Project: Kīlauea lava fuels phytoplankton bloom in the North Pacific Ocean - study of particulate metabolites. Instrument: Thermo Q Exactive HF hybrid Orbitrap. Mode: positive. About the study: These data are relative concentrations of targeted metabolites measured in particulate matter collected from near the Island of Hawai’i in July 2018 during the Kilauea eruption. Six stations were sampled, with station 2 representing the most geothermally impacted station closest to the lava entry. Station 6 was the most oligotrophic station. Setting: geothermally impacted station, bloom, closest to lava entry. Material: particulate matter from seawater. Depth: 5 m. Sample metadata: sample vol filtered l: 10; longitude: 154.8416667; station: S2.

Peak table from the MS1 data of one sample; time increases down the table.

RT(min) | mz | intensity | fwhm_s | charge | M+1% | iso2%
9.35 | 102.0916 | 6.7e4 | 1 | - | - | -
9.35 | 345.1463 | 4.0e4 | 2 | - | - | -
9.35 | 155.9935 | 3.9e5 | 302 | - | - | -
9.35 | 141.9835 | 9.1e4 | 8 | - | - | -
9.36 | 224.0116 | 2.9e5 | 129 | - | - | -
9.36 | 254.2478 | 1.0e5 | 3 | - | - | -
9.36 | 321.2424 | 8.8e4 | 4 | - | - | -
9.36 | 99.0141 | 6.3e4 | 5 | - | - | -
9.36 | 200.2373 | 5.2e4 | 4 | - | - | -
9.36 | 123.5474 | 4.1e4 | 10 | - | - | -
9.37 | 131.0349 | 5.5e4 | 2 | - | - | -
9.37 | 188.5634 | 2.1e5 | 15 | - | - | -
9.37 | 117.0281 | 8.7e4 | 10 | - | - | -
9.37 | 227.2005 | 4.6e4 | 4 | - | - | -
9.37 | 317.2112 | 4.3e4 | 5 | - | - | -
9.38 | 111.5380 | 5.9e4 | 6 | - | - | -
9.38 | 216.9830 | 3.9e4 | 6 | - | - | -
9.38 | 95.0496 | 2.3e5 | 2 | - | - | -
9.38 | 94.5464 | 1.9e5 | 7 | - | - | -
9.38 | 112.5197 | 4.9e4 | 4 | - | - | -
9.38 | 110.0109 | 3.9e4 | 7 | - | - | -
9.39 | 196.0479 | 5.1e5 | 19 | 2 | 15 | -
9.39 | 288.2896 | 3.7e5 | 5 | 1 | 18 | -
9.39 | 188.5634 | 2.9e5 | 2 | - | - | -
9.39 | 189.0596 | 1.0e5 | 11 | - | - | -
9.39 | 198.1852 | 4.4e4 | 23 | - | - | -
9.39 | 195.0503 | 4.0e4 | 7 | - | - | -
9.39 | 208.5750 | 5.7e5 | 24 | 2 | 18 | -
9.39 | 167.5484 | 9.7e4 | 10 | - | - | -
9.39 | 148.1120 | 8.4e4 | 23 | - | - | -
9.39 | 274.0895 | 4.6e4 | 9 | - | - | -
9.40 | 243.1955 | 1.2e5 | 4 | - | - | -
9.40 | 215.0893 | 1.1e5 | 25 | - | - | -
9.40 | 160.0228 | 3.9e4 | 12 | - | - | -
9.40 | 293.9993 | 8.8e4 | 23 | - | - | -
9.40 | 169.0087 | 6.5e4 | 6 | - | - | -
9.40 | 222.5838 | 5.4e4 | 5 | - | - | -
9.40 | 173.9567 | 4.0e4 | 56 | - | - | -
9.41 | 131.0350 | 5.8e4 | 4 | - | - | -
9.41 | 142.0039 | 3.7e4 | 15 | - | - | -
9.42 | 188.5634 | 2.8e5 | 7 | - | - | -
9.42 | 101.7686 | 3.8e4 | 7 | - | - | -
9.42 | 102.3009 | 3.7e4 | 6 | - | - | -
9.43 | 141.9835 | 8.8e4 | 6 | - | - | -
9.43 | 95.0496 | 2.3e5 | 5 | - | - | -
9.43 | 150.9958 | 5.6e4 | 80 | - | - | -
9.44 | 94.5465 | 1.7e5 | 6 | - | - | -
9.44 | 295.1904 | 2.3e5 | 3 | 1 | 17 | -
9.44 | 267.1954 | 5.9e4 | 3 | - | - | -
9.44 | 217.1043 | 4.2e4 | 4 | - | - | -
9.45 | 102.0916 | 7.7e4 | 2 | - | - | -
9.45 | 330.2274 | 7.2e4 | 3 | - | - | -
9.45 | 174.1277 | 4.9e4 | 14 | - | - | -
9.45 | 124.9564 | 4.5e4 | 18 | - | - | -
9.45 | 199.9879 | 8.2e5 | 8 | - | - | -
9.45 | 288.2532 | 1.3e5 | 3 | - | - | -
9.46 | 274.9930 | 7.1e4 | 185 | - | - | -
9.46 | 131.0350 | 5.0e4 | 2 | - | - | -
9.46 | 333.2059 | 4.3e4 | 3 | - | - | -
9.47 | 190.0581 | 4.8e4 | 14 | - | - | -
9.47 | 276.9888 | 4.2e4 | 77 | - | - | -
9.47 | 99.0140 | 5.7e4 | 4 | - | - | -
9.48 | 222.5815 | 6.9e4 | 8 | - | - | -
9.48 | 293.9303 | 3.9e4 | 34 | - | - | -
9.49 | 112.0374 | 4.1e4 | 6 | - | - | -
9.50 | 102.0916 | 8.0e4 | 3 | - | - | -
9.50 | 169.0087 | 6.2e4 | 8 | - | - | -
9.50 | 244.2635 | 1.4e5 | 3 | 1 | 23 | -
9.50 | 99.0140 | 5.9e4 | 6 | - | - | -
9.51 | 95.0496 | 2.0e5 | 4 | - | - | -
9.51 | 321.2424 | 7.4e4 | 3 | - | - | -
9.51 | 104.0306 | 6.1e5 | 503 | - | - | -
9.51 | 94.5463 | 1.7e5 | 4 | - | - | -
9.51 | 102.0267 | 6.0e4 | 3 | - | - | -
9.52 | 141.9835 | 9.6e4 | 4 | - | - | -
9.52 | 102.0916 | 7.7e4 | 2 | - | - | -
9.52 | 295.1904 | 1.7e5 | 3 | 1 | 18 | -
9.52 | 221.1172 | 1.5e5 | 3 | - | - | -
9.52 | 317.1723 | 9.6e4 | 3 | - | - | -
9.52 | 340.2481 | 6.2e4 | 3 | - | - | -
9.52 | 224.9884 | 5.0e4 | 72 | - | - | -
9.52 | 211.1692 | 4.3e4 | 18 | - | - | -
9.52 | 176.9916 | 4.2e4 | 46 | - | - | -
9.53 | 94.5463 | 2.0e5 | 6 | - | - | -
9.53 | 193.1223 | 1.0e5 | 3 | - | - | -
9.53 | 102.0423 | 5.5e4 | 13 | - | - | -
9.53 | 220.0787 | 3.8e4 | 10 | - | - | -
9.53 | 125.0380 | 1.2e5 | 99 | - | - | -
9.54 | 282.8566 | 3.9e4 | 72 | - | - | -
9.55 | 188.5633 | 2.1e5 | 6 | - | - | -
9.55 | 141.9834 | 9.8e4 | 1 | - | - | -
9.55 | 112.5196 | 4.0e4 | 7 | - | - | -
9.57 | 132.0352 | 6.8e4 | 19 | - | - | -
9.58 | 95.0496 | 1.8e5 | 3 | - | - | -
9.58 | 131.0350 | 6.4e4 | 10 | - | - | -
9.58 | 99.0140 | 6.3e4 | 3 | - | - | -
9.59 | 135.0805 | 5.8e4 | 4 | - | - | -
9.59 | 112.0374 | 4.3e4 | 9 | - | - | -
9.59 | 267.1954 | 4.4e4 | 5 | - | - | -
9.60 | 460.2693 | 5.4e5 | 3 | 1 | 25 | 4
